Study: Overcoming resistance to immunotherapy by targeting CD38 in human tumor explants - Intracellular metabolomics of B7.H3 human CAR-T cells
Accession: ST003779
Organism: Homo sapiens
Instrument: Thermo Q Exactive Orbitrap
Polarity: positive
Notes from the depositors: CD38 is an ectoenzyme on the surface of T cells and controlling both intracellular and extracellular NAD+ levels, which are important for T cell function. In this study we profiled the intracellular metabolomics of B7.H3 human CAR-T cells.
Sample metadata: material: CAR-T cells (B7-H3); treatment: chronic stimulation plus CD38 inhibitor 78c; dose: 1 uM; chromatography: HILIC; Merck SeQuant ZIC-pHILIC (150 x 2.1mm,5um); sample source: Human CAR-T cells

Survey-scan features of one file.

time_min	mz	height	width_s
5.87	117.066	1.9e6	5
5.87	154.098	1.8e6	5
5.87	151.098	1.7e6	5
5.87	136.087	1.5e6	5
5.87	128.082	1.5e6	5
5.87	152.082	1.4e6	5
5.87	156.077	1.4e6	5
5.87	170.093	1.4e6	5
5.87	179.093	1.4e6	5
5.87	155.093	1.3e6	7
5.87	193.109	1.2e6	6
5.87	141.077	1.2e6	7
5.87	102.066	1.2e6	9
5.87	163.098	1.1e6	5
5.87	115.087	1.1e6	5
5.87	114.066	1.1e6	5
5.87	167.093	1.1e6	5
5.87	145.097	1.0e6	7
5.87	169.109	1.0e6	8
5.87	149.083	9.6e5	5
5.87	127.087	9.5e5	7
5.87	99.056	9.5e5	5
5.87	131.082	9.1e5	10
5.87	139.098	9.0e5	8
5.87	153.077	8.9e5	5
5.87	181.109	8.7e5	5
5.87	142.098	8.5e5	6
5.87	165.077	8.4e5	5
5.87	126.103	8.4e5	5
5.87	87.056	8.0e5	7
5.87	89.071	8.0e5	5
5.87	165.114	7.9e5	5
5.87	197.104	7.9e5	10
5.87	123.067	7.8e5	6
5.87	182.093	7.5e5	5
5.87	168.113	7.5e5	6
5.87	195.088	7.2e5	6
5.87	150.103	7.2e5	7
5.87	144.113	6.6e5	10
5.87	138.103	6.6e5	8
5.87	130.098	6.6e5	10
5.87	127.062	6.6e5	14
5.87	175.098	6.5e5	5
5.87	206.104	6.5e5	7
5.87	220.120	6.3e5	8
5.87	164.082	6.1e5	5
5.87	111.092	6.1e5	6
5.87	139.087	6.1e5	5
5.87	191.093	6.0e5	5
5.87	142.061	5.8e5	8
5.87	177.114	5.4e5	9
5.87	176.093	5.4e5	9
5.87	202.109	5.3e5	7
5.87	195.124	5.2e5	5
5.87	186.088	4.4e5	5
5.87	205.109	4.2e5	7
5.87	150.067	4.0e5	12
5.87	145.106	4.0e5	23
5.87	130.061	4.0e5	8
5.87	198.088	4.0e5	5
5.87	161.083	3.9e5	6
5.87	218.104	3.8e5	8
5.87	129.103	3.8e5	8
5.87	189.114	3.6e5	12
5.87	184.064	3.3e5	14
5.87	177.077	3.1e5	5
5.87	106.087	3.1e5	15
5.87	172.072	2.9e5	14
5.87	187.098	2.6e5	15
5.87	115.050	2.5e5	13
5.87	198.124	2.5e5	14
5.87	257.150	2.4e5	20
5.89	158.045	9.2e5	17
5.89	134.118	3.4e5	28
5.89	139.124	2.8e5	19
5.91	195.038	1.2e6	15
5.91	163.080	5.4e5	21
5.91	190.083	4.1e5	14
5.91	139.113	3.4e5	13
5.93	311.168	8.6e5	15
5.93	118.082	7.0e5	8
5.93	133.099	2.2e5	19
5.95	118.080	3.9e5	9
5.95	218.212	2.1e5	62
5.97	127.073	1.6e6	15
5.97	304.151	1.1e6	17
5.97	132.107	4.1e5	14
5.97	132.097	3.6e5	20
5.97	138.122	3.1e5	15
5.97	239.067	3.1e5	50
5.97	161.137	2.7e5	13
5.99	203.056	1.1e6	30
5.99	292.074	5.3e5	16
5.99	138.043	5.2e5	16
5.99	123.041	3.7e5	154
5.99	233.102	3.6e5	28
5.99	134.106	2.3e5	19
6.01	139.114	3.2e5	15
6.01	180.146	2.9e5	17
6.01	185.045	2.5e5	26
